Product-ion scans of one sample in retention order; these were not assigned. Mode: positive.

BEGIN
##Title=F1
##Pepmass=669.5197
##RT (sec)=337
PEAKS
209.1483 | 6
283.2617 | 7
311.2940 | 7
339.2353 | 16
340.2338 | 10
385.2368 | 7
389.2568 | 8
442.0052 | 7
507.4127 | 11
621.4164 | 6
667.4476 | 16
667.5279 | 7
667.7861 | 13
669.5211 | 100
END

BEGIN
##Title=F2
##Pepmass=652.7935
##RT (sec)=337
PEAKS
108.0833 | 10
166.1237 | 4
168.1436 | 3
195.1381 | 4
235.0941 | 3
244.1724 | 3
317.1698 | 4
337.1062 | 100
338.1068 | 14
356.9351 | 4
410.2419 | 4
456.3034 | 7
457.2803 | 3
649.5744 | 5
END

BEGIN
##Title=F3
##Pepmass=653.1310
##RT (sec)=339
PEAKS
108.0820 | 11
115.0683 | 7
117.0860 | 14
137.1072 | 11
234.8389 | 8
235.1648 | 10
251.1864 | 5
273.2078 | 5
279.1975 | 10
337.1053 | 100
338.1007 | 34
339.1144 | 5
476.2008 | 6
621.4385 | 7
END

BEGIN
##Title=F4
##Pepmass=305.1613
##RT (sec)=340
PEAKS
181.1301 | 47
249.1550 | 44
263.9031 | 45
280.8894 | 78
303.1447 | 100
303.3057 | 42
END

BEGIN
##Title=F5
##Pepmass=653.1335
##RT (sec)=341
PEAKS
104.1046 | 6
108.0822 | 12
117.0901 | 6
186.1205 | 5
195.0959 | 5
273.1805 | 6
307.1599 | 5
316.1791 | 6
337.1053 | 100
338.1051 | 33
447.2928 | 7
526.3679 | 6
563.3731 | 8
651.5368 | 8
END

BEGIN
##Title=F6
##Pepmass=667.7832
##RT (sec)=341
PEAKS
109.0961 | 24
231.0374 | 24
247.8327 | 22
283.2546 | 32
339.2295 | 57
365.1387 | 41
400.2645 | 22
505.2285 | 25
507.4127 | 76
508.4227 | 27
575.3546 | 22
643.5917 | 19
653.4908 | 24
667.7842 | 100
END

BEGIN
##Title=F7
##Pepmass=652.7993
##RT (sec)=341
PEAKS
87.0737 | 4
108.0796 | 9
115.0730 | 5
117.0869 | 5
175.1312 | 11
195.1459 | 4
215.1509 | 10
254.1818 | 6
298.8725 | 4
331.8976 | 5
337.1063 | 100
338.1021 | 18
339.1137 | 7
447.2968 | 5
END

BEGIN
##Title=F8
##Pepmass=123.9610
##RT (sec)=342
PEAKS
115.9625 | 23
123.9581 | 100
END

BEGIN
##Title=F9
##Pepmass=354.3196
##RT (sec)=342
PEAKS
77.0008 | 15
95.0142 | 15
131.0871 | 8
147.0783 | 10
261.0293 | 7
313.2928 | 30
314.2922 | 10
315.2876 | 9
331.3027 | 100
332.3027 | 31
333.3011 | 16
350.3145 | 8
352.2547 | 8
354.3183 | 46
END

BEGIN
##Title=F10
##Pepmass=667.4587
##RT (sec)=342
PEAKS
283.2733 | 19
311.2954 | 24
323.1430 | 33
339.2222 | 24
339.2547 | 22
341.2343 | 20
358.1986 | 20
365.2117 | 21
497.0131 | 20
507.4247 | 56
601.4869 | 27
653.4814 | 20
665.3564 | 19
667.4563 | 100
END

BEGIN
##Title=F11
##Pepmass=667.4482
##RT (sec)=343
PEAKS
87.0386 | 14
156.0726 | 16
312.3130 | 16
337.0975 | 18
339.2275 | 32
466.3034 | 15
507.4120 | 22
508.4200 | 18
583.4182 | 24
643.6016 | 21
664.1022 | 16
665.4738 | 16
665.5539 | 19
667.4531 | 100
END

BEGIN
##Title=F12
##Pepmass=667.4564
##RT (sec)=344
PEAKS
175.1398 | 16
194.9910 | 16
213.0059 | 17
311.2988 | 22
325.2126 | 12
337.1017 | 21
339.2239 | 26
340.2303 | 12
389.7816 | 12
429.0985 | 17
507.4149 | 28
643.5936 | 14
644.6177 | 14
667.4551 | 100
END

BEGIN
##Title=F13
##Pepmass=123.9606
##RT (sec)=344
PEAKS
115.9574 | 27
123.9622 | 100
END

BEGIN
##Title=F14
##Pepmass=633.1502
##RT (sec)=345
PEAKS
209.0555 | 4
223.0724 | 4
226.0613 | 4
299.0661 | 4
355.0698 | 12
357.0726 | 12
358.0809 | 5
371.0997 | 8
372.1022 | 4
373.0973 | 15
439.0792 | 4
446.1256 | 4
631.4727 | 6
633.1511 | 100
END

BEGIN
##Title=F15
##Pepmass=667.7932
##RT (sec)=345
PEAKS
157.1238 | 12
213.0081 | 19
217.0944 | 13
337.0999 | 12
339.2284 | 40
376.1747 | 11
429.0958 | 11
482.1621 | 13
507.4205 | 29
508.4218 | 21
525.3516 | 12
654.4976 | 18
665.6540 | 14
667.7917 | 100
END

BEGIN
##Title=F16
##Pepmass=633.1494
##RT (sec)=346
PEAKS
223.0612 | 3
225.0614 | 2
299.0715 | 2
300.0589 | 3
355.0653 | 3
356.0683 | 7
357.0673 | 2
358.0703 | 3
371.0966 | 2
372.1031 | 2
373.0982 | 12
430.0890 | 3
447.1133 | 4
633.1510 | 100
END

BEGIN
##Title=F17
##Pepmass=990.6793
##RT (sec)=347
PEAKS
75.0392 | 9
294.1441 | 8
370.8434 | 7
435.3159 | 7
564.3960 | 7
600.9491 | 8
641.4380 | 10
670.3214 | 8
845.8995 | 7
986.7432 | 8
988.6825 | 16
988.9312 | 8
989.1763 | 15
990.6849 | 100
END

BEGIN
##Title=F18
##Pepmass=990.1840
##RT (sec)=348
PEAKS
162.9120 | 7
262.1340 | 7
297.2821 | 6
337.1216 | 6
395.2157 | 10
622.4215 | 6
655.4941 | 6
795.5278 | 8
911.6294 | 8
946.9138 | 7
951.1331 | 6
986.9787 | 7
988.2069 | 7
990.1862 | 100
END

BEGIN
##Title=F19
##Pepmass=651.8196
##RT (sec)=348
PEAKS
108.0834 | 11
117.0901 | 9
137.1028 | 18
157.1202 | 6
166.1282 | 21
175.1321 | 8
186.1242 | 13
195.1393 | 5
195.7968 | 6
331.2283 | 6
337.1070 | 100
338.1060 | 30
339.1037 | 7
427.8103 | 8
END

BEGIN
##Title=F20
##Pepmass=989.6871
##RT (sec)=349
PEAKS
181.0923 | 4
186.1217 | 12
225.0694 | 5
267.1159 | 5
365.2707 | 5
485.2569 | 5
497.3655 | 5
599.2335 | 5
611.3258 | 6
711.0363 | 5
822.0574 | 5
923.6341 | 5
985.1690 | 9
989.6819 | 100
END

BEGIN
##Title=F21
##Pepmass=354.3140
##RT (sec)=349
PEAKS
76.9983 | 14
95.0123 | 22
99.0595 | 15
113.1234 | 13
117.0689 | 13
129.0670 | 13
131.0861 | 18
147.0805 | 21
161.0958 | 10
313.2924 | 33
331.3034 | 100
332.3069 | 31
333.2983 | 12
354.3192 | 39
END

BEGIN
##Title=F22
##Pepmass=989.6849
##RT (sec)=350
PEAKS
157.1123 | 7
162.9117 | 6
175.1437 | 8
186.1043 | 6
338.1073 | 5
360.2596 | 5
432.7069 | 5
491.0832 | 6
673.0849 | 7
916.3291 | 5
982.3916 | 5
987.2117 | 9
987.7075 | 16
989.6896 | 100
END

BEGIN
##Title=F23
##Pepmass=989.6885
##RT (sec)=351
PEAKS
117.0880 | 4
253.1392 | 3
255.1277 | 4
329.1845 | 3
459.2780 | 3
469.2229 | 4
506.3711 | 4
621.4617 | 5
632.4006 | 3
877.3555 | 4
894.6830 | 4
954.5129 | 3
987.1016 | 3
989.6910 | 100
END

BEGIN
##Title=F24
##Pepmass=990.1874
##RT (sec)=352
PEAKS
115.0753 | 3
117.0875 | 9
191.1799 | 3
235.1562 | 4
313.2008 | 5
380.7610 | 3
514.3792 | 4
610.3990 | 3
795.5535 | 4
987.2020 | 8
987.6995 | 7
988.2109 | 9
988.6707 | 6
990.1863 | 100
END

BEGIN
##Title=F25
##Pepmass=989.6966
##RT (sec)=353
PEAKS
175.1307 | 5
259.1752 | 3
273.6947 | 3
301.1804 | 4
368.1160 | 3
418.3125 | 2
425.3083 | 5
511.0800 | 3
549.2852 | 2
853.5768 | 3
980.4355 | 4
987.2141 | 7
987.7148 | 11
989.6840 | 100
END

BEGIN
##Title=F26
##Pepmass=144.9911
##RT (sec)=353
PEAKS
103.9512 | 2
121.9629 | 100
122.9637 | 2
123.9621 | 3
131.9589 | 15
133.9565 | 1
END

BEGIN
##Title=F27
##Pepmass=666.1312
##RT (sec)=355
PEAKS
99.0734 | 61
233.1717 | 60
293.1411 | 56
315.1037 | 49
339.2276 | 94
365.1307 | 42
380.7742 | 47
447.3216 | 41
507.4165 | 100
508.4091 | 47
605.9835 | 52
607.3953 | 64
663.4490 | 90
664.4496 | 50
END

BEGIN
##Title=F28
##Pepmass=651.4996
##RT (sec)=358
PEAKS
87.0433 | 9
108.0830 | 29
137.1056 | 10
157.1101 | 11
166.1263 | 24
175.1343 | 11
186.1241 | 14
195.8032 | 12
215.1519 | 8
233.1749 | 15
337.1054 | 100
338.1135 | 23
505.3432 | 9
563.3685 | 11
END

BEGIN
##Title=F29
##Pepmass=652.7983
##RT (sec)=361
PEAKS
99.0768 | 14
101.0922 | 11
108.0848 | 28
115.0720 | 25
117.0877 | 62
166.1264 | 10
176.7906 | 9
195.1516 | 13
195.8019 | 12
224.1683 | 18
233.1728 | 18
337.1046 | 100
338.1173 | 10
389.2484 | 10
END

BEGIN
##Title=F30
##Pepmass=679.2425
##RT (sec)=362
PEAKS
118.0896 | 4
130.0182 | 4
163.1522 | 4
233.1829 | 4
313.2644 | 4
337.1054 | 36
338.1035 | 9
365.1365 | 100
366.1378 | 13
441.1928 | 4
601.2797 | 5
624.3667 | 4
662.6336 | 4
677.1321 | 5
END

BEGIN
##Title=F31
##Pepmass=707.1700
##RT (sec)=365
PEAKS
223.0655 | 6
299.0587 | 4
337.1016 | 6
357.0683 | 8
359.0194 | 7
365.1396 | 18
371.1017 | 6
373.1001 | 11
407.2952 | 5
447.1175 | 8
448.1125 | 6
688.7039 | 4
705.4285 | 5
707.1675 | 100
END

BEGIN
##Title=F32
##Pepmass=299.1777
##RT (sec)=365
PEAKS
151.1471 | 50
163.0719 | 42
181.1559 | 41
217.0099 | 30
228.8967 | 25
229.1553 | 36
239.0909 | 28
250.1953 | 41
253.1080 | 27
253.2550 | 38
256.1456 | 36
283.1692 | 100
END

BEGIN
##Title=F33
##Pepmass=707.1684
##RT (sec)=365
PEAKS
171.0040 | 8
223.0647 | 6
266.9964 | 7
299.0615 | 6
337.1000 | 6
355.0638 | 6
365.1393 | 31
366.1391 | 5
371.0958 | 6
373.0961 | 13
374.0920 | 7
431.0917 | 8
447.1167 | 11
707.1680 | 100
END

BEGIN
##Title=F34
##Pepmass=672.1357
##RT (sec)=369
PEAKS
117.0834 | 6
118.0944 | 6
186.1205 | 6
339.2233 | 18
507.4242 | 25
508.4343 | 8
509.4203 | 9
583.4224 | 6
651.4983 | 6
668.4713 | 8
668.6079 | 9
668.7834 | 6
669.5234 | 100
670.5215 | 40
END

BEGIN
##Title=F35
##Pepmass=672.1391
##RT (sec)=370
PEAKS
108.0814 | 8
115.0747 | 9
166.1285 | 12
195.1482 | 8
273.1891 | 9
339.2321 | 14
340.2317 | 10
506.3372 | 8
507.4174 | 14
508.4168 | 14
668.4543 | 14
669.5226 | 100
669.6186 | 8
670.5274 | 59
END

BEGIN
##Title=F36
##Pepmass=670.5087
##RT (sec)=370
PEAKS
108.0802 | 54
117.0877 | 24
137.1059 | 45
166.1296 | 24
186.1210 | 37
339.2338 | 41
507.4185 | 33
508.4325 | 34
509.4270 | 25
667.4540 | 88
667.5514 | 26
667.7910 | 71
668.1245 | 100
668.4608 | 72
END

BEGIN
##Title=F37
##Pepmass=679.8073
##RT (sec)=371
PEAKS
117.0874 | 9
156.0897 | 7
206.1320 | 7
248.1648 | 10
317.8920 | 7
337.1077 | 53
338.1076 | 15
339.1101 | 8
351.7390 | 7
365.1360 | 100
366.1378 | 10
370.7350 | 9
525.3736 | 7
676.7847 | 8
END

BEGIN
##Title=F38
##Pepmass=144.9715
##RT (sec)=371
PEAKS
102.9459 | 1
115.9567 | 2
121.9631 | 100
122.9678 | 1
123.9644 | 3
131.9601 | 21
END

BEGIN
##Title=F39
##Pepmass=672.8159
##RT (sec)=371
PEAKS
108.0806 | 21
117.0987 | 18
157.0864 | 13
166.1251 | 21
175.1327 | 20
224.1652 | 12
233.1798 | 17
234.8326 | 16
339.2220 | 11
447.2930 | 15
507.4137 | 14
669.4448 | 12
669.5212 | 74
670.5295 | 100
END

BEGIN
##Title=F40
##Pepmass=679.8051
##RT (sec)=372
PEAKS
244.1635 | 10
267.1744 | 16
302.2142 | 16
337.1027 | 51
338.1005 | 11
365.1346 | 100
366.1422 | 35
389.2495 | 10
409.2711 | 17
496.3228 | 12
621.4173 | 13
676.7890 | 13
677.4570 | 11
677.8028 | 10
END

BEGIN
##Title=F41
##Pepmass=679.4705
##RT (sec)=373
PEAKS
175.1222 | 9
247.8317 | 7
248.1613 | 8
273.1868 | 9
302.2050 | 7
305.8745 | 9
337.1049 | 51
338.1142 | 10
340.2330 | 7
365.1354 | 100
366.1387 | 29
437.2765 | 7
467.3276 | 7
677.4860 | 7
END

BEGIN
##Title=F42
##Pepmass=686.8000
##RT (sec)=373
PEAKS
108.0818 | 8
115.9626 | 8
117.0917 | 11
175.1345 | 8
233.1716 | 10
247.1557 | 12
298.0985 | 8
311.9001 | 8
340.8528 | 8
355.0735 | 8
662.7086 | 9
666.6534 | 9
683.5818 | 14
686.8048 | 100
END

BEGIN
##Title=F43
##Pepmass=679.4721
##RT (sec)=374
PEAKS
117.0901 | 16
185.1146 | 10
186.1169 | 13
233.1771 | 8
247.8282 | 27
337.1053 | 49
351.2302 | 15
365.1381 | 100
366.1380 | 11
438.7826 | 9
505.3280 | 11
545.8668 | 9
583.4123 | 13
677.5557 | 11
END

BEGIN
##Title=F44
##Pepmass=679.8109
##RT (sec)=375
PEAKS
117.0847 | 10
215.1473 | 10
247.8285 | 10
302.2159 | 11
305.8732 | 11
337.1049 | 34
351.7299 | 13
365.1350 | 100
366.1417 | 30
371.2428 | 11
438.2781 | 11
439.2900 | 10
447.2963 | 21
554.3778 | 13
END

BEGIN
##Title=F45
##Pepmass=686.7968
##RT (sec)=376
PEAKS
79.0475 | 6
108.0837 | 7
117.0891 | 11
166.1318 | 8
175.1324 | 6
215.1422 | 6
261.1295 | 6
291.2113 | 6
337.1129 | 11
373.0453 | 6
682.7952 | 7
683.5442 | 9
684.4580 | 9
686.8016 | 100
END

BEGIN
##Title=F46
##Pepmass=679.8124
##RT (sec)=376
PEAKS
99.0771 | 12
117.0833 | 7
157.0991 | 12
244.1608 | 7
267.8441 | 7
337.1045 | 31
338.1105 | 7
365.1384 | 100
366.1459 | 14
389.2537 | 14
409.2704 | 13
438.2866 | 9
525.3391 | 8
677.4578 | 8
END

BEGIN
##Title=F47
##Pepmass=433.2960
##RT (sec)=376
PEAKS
180.9823 | 13
194.9948 | 13
196.9817 | 5
197.0062 | 8
198.9879 | 9
213.0042 | 26
213.1089 | 6
223.0336 | 8
228.9989 | 7
265.0742 | 6
283.0984 | 5
378.9005 | 5
391.2880 | 5
433.2994 | 100
END

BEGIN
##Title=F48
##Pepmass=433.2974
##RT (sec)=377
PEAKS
179.0015 | 12
180.9765 | 11
194.9945 | 13
196.9741 | 15
197.0101 | 19
210.9884 | 19
213.0103 | 8
214.9849 | 7
229.0010 | 11
267.1003 | 19
268.0905 | 8
281.1046 | 24
431.1995 | 10
433.2975 | 100
END

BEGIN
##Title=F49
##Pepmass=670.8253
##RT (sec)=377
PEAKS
99.0762 | 55
108.0800 | 89
117.0895 | 100
137.1034 | 63
166.1259 | 53
175.1305 | 71
186.1187 | 67
195.1510 | 55
215.1590 | 52
233.1741 | 61
339.2325 | 45
389.2533 | 42
507.4145 | 57
508.4178 | 54
END

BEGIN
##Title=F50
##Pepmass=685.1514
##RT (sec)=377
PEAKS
117.0881 | 100
215.1420 | 48
226.1749 | 48
261.1329 | 51
286.8726 | 47
337.0956 | 84
368.1753 | 53
419.2121 | 44
505.3629 | 45
611.1757 | 42
660.9478 | 40
681.1597 | 40
681.5749 | 77
682.5895 | 40
END

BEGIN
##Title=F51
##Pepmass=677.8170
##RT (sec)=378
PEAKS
81.0275 | 16
157.1057 | 23
185.1153 | 17
247.8303 | 39
337.1031 | 23
342.2227 | 14
365.1380 | 100
366.1387 | 27
447.2967 | 14
467.3129 | 16
496.3267 | 14
496.8303 | 13
554.3716 | 23
663.4595 | 15
END

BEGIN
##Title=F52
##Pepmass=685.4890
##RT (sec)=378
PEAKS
117.0869 | 71
166.1223 | 44
175.1354 | 59
224.1844 | 49
228.8169 | 50
233.1752 | 100
267.1719 | 45
299.1511 | 69
341.1739 | 44
391.3147 | 46
422.2885 | 53
681.8804 | 44
682.5795 | 51
683.2991 | 55
END

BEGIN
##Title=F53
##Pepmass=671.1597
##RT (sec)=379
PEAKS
108.0821 | 21
115.0717 | 13
117.0877 | 33
137.1046 | 27
157.1185 | 14
166.1236 | 22
175.1271 | 22
195.1466 | 22
215.1424 | 18
233.1741 | 22
273.1965 | 15
291.2179 | 14
507.4128 | 17
669.5259 | 100
END

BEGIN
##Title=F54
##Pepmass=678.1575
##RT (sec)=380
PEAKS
273.1893 | 20
291.2172 | 10
313.2001 | 15
325.2033 | 11
337.1068 | 35
360.7570 | 11
365.1402 | 100
366.1418 | 29
438.7965 | 20
447.2941 | 16
495.3164 | 10
496.3355 | 11
525.3394 | 29
525.8482 | 18
END

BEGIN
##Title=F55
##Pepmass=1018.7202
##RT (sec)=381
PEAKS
264.1871 | 4
267.1807 | 4
389.1232 | 5
390.2735 | 4
411.7424 | 5
425.3396 | 4
638.0669 | 4
687.3059 | 4
737.4957 | 5
981.7271 | 4
1016.2437 | 15
1016.7253 | 5
1017.1506 | 4
1018.7142 | 100
END

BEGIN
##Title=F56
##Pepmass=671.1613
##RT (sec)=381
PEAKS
99.0742 | 31
108.0817 | 42
117.0863 | 37
137.1041 | 43
166.1253 | 24
175.1312 | 47
195.1483 | 26
215.1476 | 34
224.1689 | 27
233.1763 | 34
273.1914 | 39
339.2294 | 28
505.3316 | 26
669.5220 | 100
END

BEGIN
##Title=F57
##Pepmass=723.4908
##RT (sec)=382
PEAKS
117.0822 | 7
175.1328 | 17
495.2653 | 33
496.2667 | 12
551.3309 | 37
552.3364 | 19
607.3898 | 49
608.3973 | 14
609.3967 | 12
663.4530 | 100
664.4532 | 37
665.4571 | 17
685.4371 | 38
686.4271 | 9
END

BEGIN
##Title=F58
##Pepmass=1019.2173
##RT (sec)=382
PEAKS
159.1324 | 5
181.0806 | 4
273.1827 | 5
337.1279 | 6
503.3197 | 3
531.1490 | 4
744.8362 | 4
795.5341 | 4
974.3770 | 4
1008.2054 | 3
1011.2581 | 4
1016.7174 | 8
1017.7171 | 4
1019.2070 | 100
END

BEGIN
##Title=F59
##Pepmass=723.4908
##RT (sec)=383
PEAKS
383.1419 | 10
439.2060 | 5
440.2097 | 6
495.2664 | 23
496.2664 | 9
551.3293 | 43
552.3397 | 11
607.3895 | 48
608.3967 | 20
663.4528 | 100
664.4565 | 54
665.4726 | 9
685.4325 | 25
686.4394 | 10
END

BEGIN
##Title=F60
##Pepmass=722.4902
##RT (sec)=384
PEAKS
383.1366 | 3
439.2008 | 5
495.2664 | 20
496.2726 | 5
551.3276 | 24
552.3302 | 9
607.3930 | 40
608.3954 | 15
609.3969 | 5
663.4541 | 100
664.4581 | 40
665.4627 | 9
685.4384 | 20
686.4377 | 6
END

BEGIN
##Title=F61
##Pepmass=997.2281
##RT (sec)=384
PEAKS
108.0794 | 6
117.0883 | 10
157.1194 | 7
159.1310 | 6
175.1314 | 18
233.1731 | 7
262.1946 | 10
337.1038 | 100
338.1057 | 24
339.1112 | 5
367.2577 | 5
523.3783 | 6
685.4293 | 27
686.4349 | 7
END

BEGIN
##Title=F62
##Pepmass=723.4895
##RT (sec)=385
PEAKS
383.1397 | 5
439.2040 | 8
495.2665 | 22
496.2697 | 4
551.3274 | 27
552.3315 | 9
607.3921 | 46
608.3934 | 16
609.3963 | 4
663.4545 | 100
664.4557 | 42
665.4626 | 10
685.4366 | 32
686.4363 | 8
END

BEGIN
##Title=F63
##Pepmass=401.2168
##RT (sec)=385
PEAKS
262.0460 | 12
278.0770 | 10
326.6518 | 12
352.6809 | 100
353.1790 | 40
353.6810 | 78
354.1779 | 20
354.6813 | 13
359.0011 | 10
360.1900 | 9
387.0067 | 10
387.0435 | 9
399.2527 | 14
399.3015 | 16
END

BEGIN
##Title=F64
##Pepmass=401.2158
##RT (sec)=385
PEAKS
119.0962 | 6
329.9703 | 6
338.6984 | 6
340.9405 | 6
348.9948 | 7
352.6807 | 100
353.1811 | 37
353.6734 | 33
354.1729 | 23
359.9875 | 6
373.9678 | 7
382.4130 | 6
399.3076 | 16
399.3547 | 7
END

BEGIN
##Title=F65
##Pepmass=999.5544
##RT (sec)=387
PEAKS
101.0896 | 7
115.0731 | 7
117.0863 | 11
137.1047 | 9
157.1230 | 7
166.1256 | 16
175.1272 | 6
291.2264 | 8
337.1060 | 100
338.1089 | 20
349.2599 | 10
685.4308 | 20
686.4304 | 11
716.5238 | 6
END

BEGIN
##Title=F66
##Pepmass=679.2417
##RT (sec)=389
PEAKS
157.1228 | 26
267.1743 | 40
273.1827 | 40
337.1052 | 58
338.1091 | 23
365.1333 | 100
380.2524 | 23
380.7444 | 24
409.2622 | 28
438.2885 | 34
447.2831 | 29
563.3905 | 25
663.4509 | 44
664.4458 | 23
END

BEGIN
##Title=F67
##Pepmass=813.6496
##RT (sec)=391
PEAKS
117.0881 | 13
190.1368 | 7
233.1754 | 13
249.9932 | 8
265.1633 | 8
327.1685 | 7
355.0698 | 20
366.1516 | 10
380.2430 | 8
438.2837 | 11
447.3683 | 8
720.5055 | 8
810.6743 | 9
813.6444 | 100
END

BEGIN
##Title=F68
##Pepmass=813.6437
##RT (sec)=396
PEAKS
117.0859 | 5
167.1279 | 5
219.0477 | 7
225.0370 | 6
305.8811 | 8
325.2158 | 6
337.0874 | 6
355.0823 | 8
371.9660 | 6
438.2809 | 8
471.2273 | 5
525.3458 | 5
811.6619 | 8
813.6442 | 100
END

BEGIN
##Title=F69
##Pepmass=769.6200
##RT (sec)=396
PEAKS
133.0593 | 10
196.9707 | 9
269.0790 | 8
360.2656 | 9
397.2086 | 8
436.2885 | 10
439.3134 | 9
448.0780 | 9
474.3003 | 9
687.1233 | 9
737.4912 | 9
767.4072 | 9
767.6234 | 10
769.6133 | 100
END

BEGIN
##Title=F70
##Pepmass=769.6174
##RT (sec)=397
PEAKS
131.0829 | 40
133.0881 | 60
175.1363 | 97
194.9958 | 68
197.0117 | 100
233.1779 | 41
280.2582 | 41
283.2651 | 45
303.7076 | 47
352.2217 | 47
379.0920 | 44
427.3798 | 59
435.2872 | 71
765.6764 | 49
END

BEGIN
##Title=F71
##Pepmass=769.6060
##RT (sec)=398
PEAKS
101.0569 | 6
117.0866 | 13
178.9986 | 5
195.1460 | 5
198.1449 | 4
199.0070 | 4
212.9890 | 4
264.1799 | 4
273.1816 | 5
337.1091 | 6
767.4235 | 6
767.6174 | 8
768.0480 | 4
769.6152 | 100
END

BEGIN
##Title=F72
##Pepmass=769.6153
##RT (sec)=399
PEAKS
99.0775 | 6
117.0875 | 6
180.9752 | 8
197.0099 | 8
211.0020 | 6
213.0181 | 6
214.9859 | 7
215.0006 | 7
218.9626 | 5
267.0902 | 7
449.9291 | 5
451.1674 | 6
765.6685 | 7
769.6179 | 100
END

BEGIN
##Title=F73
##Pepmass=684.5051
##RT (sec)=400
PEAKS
108.0807 | 27
117.0877 | 93
137.1045 | 33
166.1241 | 51
175.1320 | 100
176.1362 | 24
204.1481 | 30
233.1773 | 56
292.2116 | 29
345.2264 | 24
600.4386 | 34
665.4384 | 31
681.5904 | 24
682.6614 | 27
END

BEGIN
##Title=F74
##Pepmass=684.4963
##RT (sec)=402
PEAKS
87.0421 | 26
108.0823 | 29
115.0708 | 35
117.0881 | 100
137.1040 | 24
166.1326 | 22
175.1325 | 95
176.1404 | 21
195.1475 | 30
233.1766 | 39
234.1768 | 21
291.2156 | 26
305.8723 | 20
681.5759 | 43
END

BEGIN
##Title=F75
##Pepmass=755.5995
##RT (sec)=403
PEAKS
117.9578 | 9
161.1178 | 9
185.9530 | 8
321.2295 | 9
531.4277 | 9
534.3901 | 8
537.2754 | 9
589.0076 | 8
603.3907 | 8
640.4705 | 9
669.4462 | 9
696.2228 | 7
753.6292 | 17
755.6031 | 100
END

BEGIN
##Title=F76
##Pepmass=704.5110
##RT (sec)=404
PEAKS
101.0918 | 24
108.0824 | 31
194.0629 | 17
283.2651 | 38
303.1922 | 15
305.8698 | 26
325.2354 | 17
351.2278 | 23
365.1367 | 100
504.0893 | 21
610.4235 | 16
639.8901 | 17
699.1864 | 16
702.4859 | 18
END

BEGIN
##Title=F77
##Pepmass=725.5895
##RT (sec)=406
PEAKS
117.0849 | 10
175.1319 | 10
495.2598 | 10
496.2675 | 9
551.3332 | 23
552.3391 | 12
607.3994 | 10
608.3946 | 13
663.4518 | 88
664.4593 | 54
665.4615 | 15
685.4438 | 24
686.4462 | 8
725.5876 | 100
END

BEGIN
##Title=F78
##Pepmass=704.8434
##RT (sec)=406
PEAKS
101.0560 | 28
117.0896 | 78
121.0633 | 25
137.1006 | 29
157.1232 | 29
175.1307 | 42
248.1613 | 25
283.2657 | 47
305.8800 | 39
365.1384 | 100
408.7869 | 26
438.2904 | 28
483.3418 | 26
698.8221 | 31
END

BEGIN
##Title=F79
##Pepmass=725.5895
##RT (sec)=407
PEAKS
117.0843 | 6
495.2654 | 7
551.3282 | 20
552.3348 | 10
571.5711 | 5
607.3959 | 22
608.4053 | 9
663.3849 | 6
663.4561 | 71
664.4608 | 46
665.4510 | 6
685.4347 | 22
686.4498 | 7
725.5884 | 100
END

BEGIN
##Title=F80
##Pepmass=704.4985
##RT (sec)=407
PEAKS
101.0917 | 28
117.0855 | 44
175.1340 | 52
209.1318 | 23
232.1145 | 38
233.1118 | 35
283.2590 | 46
365.1378 | 100
366.1330 | 44
371.2314 | 24
409.2792 | 23
423.1850 | 33
445.1245 | 25
701.4679 | 26
END

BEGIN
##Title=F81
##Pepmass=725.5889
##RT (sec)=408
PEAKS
318.1891 | 5
328.0868 | 5
413.9680 | 5
495.2726 | 10
551.3236 | 11
552.3270 | 10
607.3844 | 20
608.4034 | 5
663.4604 | 61
664.4551 | 32
665.4549 | 8
685.4251 | 17
686.4272 | 6
725.5881 | 100
END

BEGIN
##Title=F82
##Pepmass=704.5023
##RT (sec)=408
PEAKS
117.0848 | 26
137.1062 | 28
204.1610 | 30
206.1398 | 39
213.1236 | 22
217.1058 | 31
283.2612 | 85
284.2686 | 31
285.2769 | 28
291.2151 | 22
365.1330 | 100
585.1702 | 27
620.3846 | 22
701.4763 | 36
END

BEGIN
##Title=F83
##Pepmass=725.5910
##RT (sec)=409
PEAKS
439.2023 | 6
495.2674 | 12
551.3346 | 13
552.3322 | 6
607.3951 | 12
608.3923 | 5
663.4537 | 58
664.4534 | 20
665.4445 | 6
666.4606 | 6
685.4355 | 14
686.4386 | 9
723.5588 | 5
725.5907 | 100
END

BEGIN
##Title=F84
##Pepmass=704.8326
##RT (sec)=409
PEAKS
99.0741 | 41
137.1037 | 23
157.1220 | 29
231.1140 | 24
234.1768 | 30
283.2622 | 100
365.1361 | 93
367.1387 | 25
408.3005 | 21
409.2681 | 34
496.8187 | 23
701.4031 | 23
701.4963 | 32
702.5000 | 31
END

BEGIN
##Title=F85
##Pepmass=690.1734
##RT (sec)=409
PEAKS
101.0931 | 36
108.0823 | 97
117.0876 | 100
137.1053 | 32
166.1258 | 78
175.1298 | 28
186.1228 | 37
206.1406 | 26
215.1524 | 27
233.1745 | 63
244.1628 | 25
273.1863 | 27
389.2500 | 52
485.8474 | 26
END

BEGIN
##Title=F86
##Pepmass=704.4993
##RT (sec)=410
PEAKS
87.0415 | 42
101.0909 | 60
117.0881 | 39
139.1117 | 29
166.1299 | 44
175.1471 | 44
195.1487 | 55
247.8380 | 36
271.1613 | 57
283.2601 | 44
284.2677 | 44
337.1040 | 42
365.1356 | 100
541.4087 | 37
END

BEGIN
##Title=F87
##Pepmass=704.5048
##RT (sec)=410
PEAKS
115.0769 | 43
117.0872 | 40
224.1624 | 32
233.1731 | 42
273.1861 | 27
283.2658 | 100
287.6946 | 27
291.2038 | 34
365.1318 | 69
447.2790 | 28
537.2630 | 25
671.3772 | 35
701.4713 | 38
704.4964 | 27
END

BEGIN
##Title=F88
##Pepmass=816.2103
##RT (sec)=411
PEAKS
239.0945 | 38
244.1657 | 19
299.0624 | 25
355.0690 | 100
356.0695 | 44
357.0686 | 38
358.0684 | 26
359.0257 | 39
415.0390 | 21
416.0318 | 22
429.0771 | 23
504.1123 | 23
813.6477 | 29
814.6512 | 19
END

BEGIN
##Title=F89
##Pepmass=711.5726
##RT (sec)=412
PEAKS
97.0613 | 7
99.0780 | 11
117.0820 | 8
157.1176 | 8
166.1263 | 6
206.1408 | 6
233.1687 | 7
243.1550 | 9
244.1734 | 7
387.2658 | 7
505.3277 | 9
564.3609 | 8
709.5975 | 14
711.5756 | 100
END

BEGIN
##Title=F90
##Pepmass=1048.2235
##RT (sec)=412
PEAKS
115.0732 | 10
260.0196 | 7
313.2049 | 7
371.1830 | 7
399.1862 | 8
406.1911 | 7
505.1105 | 6
544.3386 | 7
683.5586 | 8
730.4278 | 8
854.6041 | 8
1045.2426 | 15
1045.7988 | 15
1048.2255 | 100
END

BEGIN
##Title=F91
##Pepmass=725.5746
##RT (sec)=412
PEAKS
166.1238 | 11
309.2755 | 18
383.1407 | 12
440.2155 | 12
495.2687 | 31
551.3403 | 24
552.3258 | 11
607.3969 | 45
608.3702 | 13
663.4563 | 100
664.4550 | 49
685.4296 | 29
685.5262 | 15
723.6028 | 16
END

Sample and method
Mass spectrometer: maXis
Run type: blank
Title: DrugMetabolism
Keywords: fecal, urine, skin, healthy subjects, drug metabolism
